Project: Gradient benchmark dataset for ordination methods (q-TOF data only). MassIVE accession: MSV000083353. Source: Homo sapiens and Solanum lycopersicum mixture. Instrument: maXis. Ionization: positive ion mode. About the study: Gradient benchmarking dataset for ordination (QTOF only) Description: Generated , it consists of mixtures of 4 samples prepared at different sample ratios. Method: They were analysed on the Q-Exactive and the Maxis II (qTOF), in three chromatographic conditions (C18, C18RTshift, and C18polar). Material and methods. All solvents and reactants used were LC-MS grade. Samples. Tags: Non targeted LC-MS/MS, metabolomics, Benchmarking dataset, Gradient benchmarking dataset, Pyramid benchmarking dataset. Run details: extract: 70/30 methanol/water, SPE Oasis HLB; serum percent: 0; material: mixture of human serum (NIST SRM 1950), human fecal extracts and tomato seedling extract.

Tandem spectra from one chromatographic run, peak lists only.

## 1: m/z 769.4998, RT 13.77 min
above 33% of base peak: 491.2607,519.2930. 8-33%: 492.2641,520.2957. below 8%: 127.0407,135.1194,185.0433,203.0543,243.0847,307.2286,335.2578,469.2793,493.2663.

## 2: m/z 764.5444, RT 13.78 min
above 33% of base peak: 307.2274,335.2584. 8-33%: 93.0722,121.1004,135.1162,184.0751,215.1808,233.1929,261.2219,308.2327,336.2605,491.2564,567.4391,568.4404.

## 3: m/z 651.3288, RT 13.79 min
above 33% of base peak: 559.2693,560.2716,619.2890. 8-33%: 577.2772,587.2646,588.2693,620.2942. below 8%: 459.2196,473.2313,503.2478,549.2865,561.2792,591.2985,621.2930.

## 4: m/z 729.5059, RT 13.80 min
above 33% of base peak: 121.1028,135.1188,147.1184,184.0748,307.2246,335.2580,505.3914. 8-33%: 109.1041,117.0718,159.1212,161.1353,163.1500,173.1350,261.2239.

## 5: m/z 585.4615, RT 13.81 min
above 33% of base peak: 121.1024,133.1020,135.1185,145.1031,147.1190,149.1338,159.1184,161.1346,173.1349,215.1803,261.2229,307.2278,335.2581,567.4400.

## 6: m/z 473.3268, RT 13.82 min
above 33% of base peak: 305.1293,361.1926. 8-33%: 249.0683,306.1331,362.1982,417.2589. below 8%: 147.1166,250.0767,251.0431,307.1003,307.1457,363.2030,417.1989,418.2632.

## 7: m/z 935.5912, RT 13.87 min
above 33% of base peak: 769.4800. 8-33%: 335.2659,491.2646,657.3536,658.3405,681.3271,681.3639,682.3491,683.3382,770.4924,933.1833. below 8%: 476.9811,492.2673,769.4046.

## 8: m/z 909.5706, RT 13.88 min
above 33% of base peak: 653.3135,654.3186,659.3618,769.4899. 8-33%: 305.9871,307.2325,311.2614,313.2728,491.2652,660.3635,747.4576,747.4998,769.4308,770.4947.

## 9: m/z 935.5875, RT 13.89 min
above 33% of base peak: 657.3427,681.3441,769.4910,770.4946. 8-33%: 149.1298,311.2711,312.2580,491.2613,519.2937,658.3439,682.3585,771.4810,773.5227,774.5190.

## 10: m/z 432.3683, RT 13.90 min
above 33% of base peak: 191.1086. 8-33%: 151.0768,152.0834,164.0849,189.0946,192.1125. below 8%: 135.0835,150.0683,173.0975,176.0850,177.0944,190.1003,203.1105,205.1247.

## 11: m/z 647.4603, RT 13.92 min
above 33% of base peak: 335.1856,391.2125,645.4907. 8-33%: 313.2760,336.1876,392.2143,519.3927. below 8%: 130.0668,305.1385,314.2776,335.1216,337.1880,391.1454,644.5208.

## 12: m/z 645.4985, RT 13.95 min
above 33% of base peak: 645.4906. 8-33%: 335.1832. below 8%: 133.1087,149.0999,183.0413,185.1359,187.1530,207.1517,313.2707,336.1858,347.2604,391.2117,392.2084,519.4000.

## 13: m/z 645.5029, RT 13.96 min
above 33% of base peak: 335.1803,391.2111,517.3797,519.4050,532.4177,643.4541. 8-33%: 109.1056,137.0591,171.1136,207.1410,277.1784,311.1410,314.2730,643.3961.

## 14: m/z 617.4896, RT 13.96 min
above 33% of base peak: 477.9895,540.0048. 8-33%: 290.9246,329.9521,335.2228,336.2249,339.2531,393.9632,413.9682,415.9675,455.9872,475.9836,558.0118,561.2817.

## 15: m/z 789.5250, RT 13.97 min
above 33% of base peak: 184.0744. 8-33%: 497.3096. below 8%: 185.0775,186.0836,334.2203,525.2034,533.2736,618.4816,619.4841.

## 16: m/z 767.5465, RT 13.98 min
above 33% of base peak: 184.0765,219.1785,275.2038,313.2732,314.2751,349.2384,491.2634,519.2994,587.4666. 8-33%: 177.1253,257.1904,276.2053,307.2318,653.4802.

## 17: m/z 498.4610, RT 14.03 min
above 33% of base peak: 208.2075. 8-33%: 196.2079,209.2104,226.2177. below 8%: 97.1052,107.0831,197.2093,208.1634,209.1827.

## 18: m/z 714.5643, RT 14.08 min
above 33% of base peak: 262.2541. 8-33%: 250.2534,263.2572,280.2640,516.4779. below 8%: 233.2276,245.2265,264.2615,272.2575,504.4767,517.4814,518.4917,534.4863,535.4894.

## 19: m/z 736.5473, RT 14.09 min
above 33% of base peak: 93.0722,134.9783,184.0751,231.1753,265.1392,273.2592,282.2808,320.2697,482.3131,554.5181,556.4703,621.4852,627.4543,733.4960.

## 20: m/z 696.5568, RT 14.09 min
above 33% of base peak: 262.2540,263.2595. 8-33%: 245.2270,250.2547,280.2625,516.4753,622.0347. below 8%: 105.0747,233.2295,251.2490,272.2650,312.2608,518.4901,552.5324.

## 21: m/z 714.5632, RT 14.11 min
above 33% of base peak: 262.2537. 8-33%: 250.2542,263.2574,280.2642,516.4770,534.4869. below 8%: 233.2278,245.2275,272.2589,504.4764,517.4789,518.4923,535.4913,696.5415.

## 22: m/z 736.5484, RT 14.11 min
above 33% of base peak: 320.2544,482.3102,574.4791,627.4498.

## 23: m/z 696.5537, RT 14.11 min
above 33% of base peak: 262.2543. 8-33%: 263.2567,280.2628,516.4788. below 8%: 233.2237,245.2292,250.2540,251.2545,254.2479,272.2614,517.4781,518.4913,534.4923,622.0364.

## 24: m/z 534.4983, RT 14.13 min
above 33% of base peak: 262.2534. 8-33%: 250.2498,263.2569,280.2638. below 8%: 94.0686,121.1036,219.2113,233.2267,245.2233,251.2620,254.2423,281.2721,281.2935,282.2790.

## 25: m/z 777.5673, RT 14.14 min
above 33% of base peak: 335.2570,337.2747. 8-33%: 107.0864,123.1170,135.1186,145.1032,161.1349,184.0754,261.2220,263.2349,336.2583,338.2772,615.4971,616.5032.

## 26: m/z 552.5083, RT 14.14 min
above 33% of base peak: 262.2535. 8-33%: 121.0996,133.1022,135.1180,171.1204,173.1390,185.1280,197.1376,250.2525,263.2574,280.2625. below 8%: 145.0956,175.1497,272.2599.

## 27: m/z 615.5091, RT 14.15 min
above 33% of base peak: 95.0854,109.1021,121.1026,133.1025,135.1182,147.1183,149.1342,161.1336,173.1332,182.0521,261.2238,335.2576,337.2749,597.4872.

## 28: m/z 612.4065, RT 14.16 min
above 33% of base peak: 182.0509. 8-33%: 95.0856,109.1030,135.1183,194.0502,196.0655,250.1103,261.2234,335.2583,337.2729,544.3309,545.3342,556.3317,597.4873.

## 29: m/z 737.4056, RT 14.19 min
above 33% of base peak: 286.0302,342.2771,627.4603. 8-33%: 134.9839,184.0761,318.0520,320.0516,320.2603,343.2898,346.0756,482.3101,628.4678,705.3665,706.3689.

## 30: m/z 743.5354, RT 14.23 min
above 33% of base peak: 184.0789,262.2532. 8-33%: 263.2550,280.2666,355.2117,414.2132,415.2198,428.2042,516.4783,534.4974,601.5161,628.4632,629.4761. below 8%: 417.1958.
